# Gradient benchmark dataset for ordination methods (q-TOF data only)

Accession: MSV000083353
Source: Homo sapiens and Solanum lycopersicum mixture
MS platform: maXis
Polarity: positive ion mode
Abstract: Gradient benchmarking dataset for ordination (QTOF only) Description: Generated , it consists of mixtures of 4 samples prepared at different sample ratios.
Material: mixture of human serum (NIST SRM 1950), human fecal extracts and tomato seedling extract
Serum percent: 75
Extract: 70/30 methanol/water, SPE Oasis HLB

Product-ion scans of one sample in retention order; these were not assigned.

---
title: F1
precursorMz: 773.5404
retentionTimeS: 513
mz: [95.051,125.005,184.069,197.075,223.090,233.150,333.233,375.243,393.194,393.261,394.187,394.264,395.165,395.276,401.262,402.256,403.204,403.282,404.285,405.282,451.080,773.532]
relInt: [16,16,31,20,16,23,21,21,38,999,18,211,17,25,30,22,27,831,142,16,16,22]

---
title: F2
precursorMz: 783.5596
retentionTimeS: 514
mz: [184.073,185.076,401.267,402.264,403.281,404.285,405.288]
relInt: [125,12,47,13,999,225,32]

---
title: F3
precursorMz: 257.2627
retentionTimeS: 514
mz: [102.089,111.079,115.963,116.103,117.960,133.974,158.020,163.005,197.083,212.234,249.862]
relInt: [999,370,573,418,264,234,210,218,269,354,272]

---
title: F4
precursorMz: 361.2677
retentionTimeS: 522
mz: [81.067,91.053,93.069,95.048,95.083,105.068,107.046,107.083,109.063,109.099,117.069,119.083,121.063,121.100,129.068,131.084,133.099,135.080,135.115,145.100,205.158,301.253]
relInt: [66,128,85,999,221,178,237,102,119,131,193,160,81,153,84,116,121,147,113,150,91,76]

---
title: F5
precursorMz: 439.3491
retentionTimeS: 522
mz: [95.085,107.085,109.100,119.085,121.100,133.100,135.115,147.115,149.131,153.090,161.132,163.145,175.147,177.161,189.163,191.179,201.162,203.178,204.182,205.194,215.176,249.183]
relInt: [103,102,96,108,87,142,208,142,174,76,106,114,133,71,605,422,233,999,182,201,141,96]

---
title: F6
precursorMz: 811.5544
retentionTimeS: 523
mz: [95.082,123.114,135.101,184.071,184.189,223.098,261.262,262.267,401.266,402.264,403.271,429.265,431.313,433.207,433.290,434.292,435.205,435.296,437.198,515.290,782.970]
relInt: [35,31,40,161,33,55,48,52,360,66,32,48,44,34,999,304,35,43,31,31,31]

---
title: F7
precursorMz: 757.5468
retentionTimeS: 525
mz: [184.074,341.252,342.250,379.278,380.284,401.266,402.271,403.268]
relInt: [33,14,10,181,28,999,278,26]

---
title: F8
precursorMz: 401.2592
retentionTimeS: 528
mz: [93.067,95.049,98.973,113.058,114.053,125.019,131.084,135.112,137.133,147.113,151.009,159.119,171.114,177.007,209.117,223.170,299.233,333.209,341.248,357.211,358.201,375.217]
relInt: [59,91,121,999,57,290,43,74,44,63,41,60,42,52,70,62,178,68,74,126,48,130]

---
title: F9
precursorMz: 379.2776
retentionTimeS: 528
mz: [91.052,93.068,95.048,95.084,105.068,107.047,107.085,109.099,113.058,117.068,119.084,121.063,121.099,129.068,131.083,133.100,135.080,135.116,136.037,145.100,159.115,219.209]
relInt: [79,92,565,91,102,77,94,59,999,62,72,60,126,55,104,79,59,129,93,105,59,90]

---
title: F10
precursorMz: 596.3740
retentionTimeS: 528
mz: [109.099,113.058,135.116,169.013,173.014,183.031,187.026,195.034,205.159,223.063,235.065,237.078,249.079,301.253,302.256,319.261,333.172,334.177,335.168,373.181,375.183,435.204]
relInt: [175,534,170,180,180,222,271,186,192,193,227,211,172,999,267,217,861,310,382,428,167,468]

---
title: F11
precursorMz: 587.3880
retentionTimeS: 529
mz: [113.058,177.006,188.115,201.005,209.119,210.122,218.125,219.016,219.210,333.210,357.210,358.214,361.201,375.221,376.222,398.257,398.761,399.219,400.221,417.229,418.233,477.251]
relInt: [238,60,85,56,999,57,490,137,64,100,303,92,92,775,168,208,138,165,65,215,82,62]

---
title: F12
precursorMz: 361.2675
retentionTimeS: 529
mz: [91.052,93.069,95.048,95.085,105.066,107.047,107.085,109.100,117.071,119.082,121.063,121.099,129.070,131.084,133.096,143.083,147.115,157.102,159.115,163.108,173.131,301.248]
relInt: [159,97,999,117,70,181,63,77,97,59,94,117,71,125,97,103,96,59,56,63,59,68]

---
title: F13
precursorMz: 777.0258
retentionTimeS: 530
mz: [125.019,209.119,218.125,398.258,398.760,399.261,401.266,402.269]
relInt: [19,50,36,104,55,17,999,149]

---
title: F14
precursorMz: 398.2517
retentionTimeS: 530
mz: [95.048,98.973,109.100,113.059,119.084,125.020,131.084,158.995,161.130,188.111,195.015,201.008,209.117,219.016,315.199,333.209,334.211,357.207,358.210,361.205,375.221,376.227]
relInt: [237,296,95,839,91,171,92,145,102,119,92,156,249,98,144,384,156,370,138,158,999,297]

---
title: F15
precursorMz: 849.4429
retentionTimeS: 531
mz: [187.026,209.045,301.251,302.253,333.172,334.177,335.172,337.094,347.188,348.186,349.187,357.178,375.181,377.180,401.268,402.269,433.197,435.204,436.207,437.202,469.325,471.344]
relInt: [137,129,404,139,999,281,159,298,238,191,146,145,253,136,720,146,237,881,294,352,147,384]

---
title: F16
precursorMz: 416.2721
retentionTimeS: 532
mz: [95.084,108.042,109.098,121.102,134.023,135.115,136.038,151.074,152.034,154.049,180.027,204.066,218.083,222.076,232.097,236.096,246.109,250.106,260.128,292.154,313.203,331.215]
relInt: [166,189,125,82,123,86,999,134,567,288,195,280,183,101,204,98,137,108,119,102,101,84]

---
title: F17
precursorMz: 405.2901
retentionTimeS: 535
mz: [90.943,98.973,116.985,239.056,331.209,331.958,344.238,345.276,350.939,361.245,362.245,384.262]
relInt: [423,395,404,419,947,519,999,719,366,842,623,414]

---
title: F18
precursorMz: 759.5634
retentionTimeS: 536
mz: [184.072,345.273,377.265,378.267,379.276,401.269,402.268,403.275,405.297,406.300,407.308]
relInt: [18,17,999,250,32,75,97,13,775,167,25]

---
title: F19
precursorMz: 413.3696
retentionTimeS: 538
mz: [97.099,111.113,119.088,148.987,149.095,150.100,151.093,174.102,175.110,176.110,189.126,190.131,203.141,204.143,287.167,353.166]
relInt: [29,33,61,28,999,50,30,97,144,40,711,187,77,38,28,36]

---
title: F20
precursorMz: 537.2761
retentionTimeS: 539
mz: [93.071,174.983,207.020,231.011,233.009,254.248,255.118,311.290,339.217,355.178,407.223,413.222,435.250,436.260,437.269,463.254,508.241,509.291,510.289,521.254,522.263,523.268]
relInt: [253,202,172,204,179,170,204,172,194,177,270,194,327,266,406,179,283,999,529,275,249,236]

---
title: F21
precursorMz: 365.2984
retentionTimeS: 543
mz: [79.053,81.069,91.054,93.069,95.084,105.068,107.085,109.100,119.083,121.100,122.102,123.115,133.101,134.100,135.115,147.115,149.132,161.132,175.148,177.164,189.165,287.273]
relInt: [135,249,363,491,999,398,505,626,324,737,88,237,425,82,478,310,201,166,142,79,91,102]

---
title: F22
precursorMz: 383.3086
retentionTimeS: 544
mz: [79.052,81.067,91.053,93.068,95.084,105.068,107.084,109.100,119.084,121.100,123.114,133.100,135.115,136.118,147.116,149.132,161.131,163.147,175.147,189.163,205.196,287.272]
relInt: [118,127,413,674,999,524,791,537,431,941,118,524,817,116,472,244,279,116,260,119,173,136]

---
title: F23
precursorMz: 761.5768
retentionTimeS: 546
mz: [184.073,377.266,378.269,379.282,380.285,402.270,405.297,406.301,407.303]
relInt: [14,327,81,363,90,13,999,252,29]

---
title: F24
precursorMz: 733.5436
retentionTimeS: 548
mz: [125.018,184.073,319.261,377.266,378.270,379.280,380.281,405.296]
relInt: [13,20,22,999,225,240,41,15]

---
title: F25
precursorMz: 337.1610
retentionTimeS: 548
mz: [130.997,140.984,142.999,153.988,154.999,161.009,167.035,168.996,169.014,170.994,171.032,174.988,176.985,183.031,185.010,187.004,189.005,191.006,201.007,203.020,209.010,211.028]
relInt: [470,615,465,302,359,268,319,221,273,517,217,690,320,221,705,281,999,253,341,259,268,285]

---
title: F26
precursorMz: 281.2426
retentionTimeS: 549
mz: [79.053,81.068,91.052,93.068,95.084,96.088,105.069,107.084,109.100,119.084,121.099,123.116,133.099,135.114,137.095,147.115,149.129,161.131,163.148,175.147,189.164,245.225]
relInt: [161,248,345,440,999,203,806,763,758,799,434,303,859,324,168,637,404,604,283,542,257,382]

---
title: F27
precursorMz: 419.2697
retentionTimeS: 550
mz: [136.040,140.894,145.093,147.042,152.036,165.999,176.916,184.010,190.896,193.915,194.924,195.096,204.058,209.075,300.083,316.192,333.172,359.257,360.254,413.073,416.315,417.314]
relInt: [275,294,150,153,213,176,332,187,213,166,217,177,157,173,193,230,235,999,217,163,532,252]

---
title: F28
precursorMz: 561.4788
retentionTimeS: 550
mz: [95.083,97.100,107.083,109.100,119.084,121.100,123.114,133.100,135.116,137.094,137.131,147.116,149.131,151.146,161.133,163.148,165.127,175.147,179.143,189.163,245.227,263.237]
relInt: [369,443,338,574,285,352,412,516,366,265,319,515,394,233,605,455,247,515,312,340,999,759]

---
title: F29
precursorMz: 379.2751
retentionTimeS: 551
mz: [93.066,95.048,105.062,146.034,157.015,164.998,169.017,174.977,186.975,189.001,200.034,201.003,203.021,209.008,213.035,219.073,225.041,239.039,336.169,337.164,339.218,377.267]
relInt: [418,298,400,280,665,305,356,360,298,999,320,334,403,294,363,349,421,283,396,356,345,345]

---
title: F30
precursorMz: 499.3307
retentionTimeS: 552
mz: [95.082,119.084,140.064,141.072,144.075,149.134,166.087,173.005,174.994,252.040,259.043,273.046,291.152,295.064,296.070,481.304,497.269]
relInt: [774,637,999,615,594,847,622,579,594,782,565,579,630,941,760,876,724]
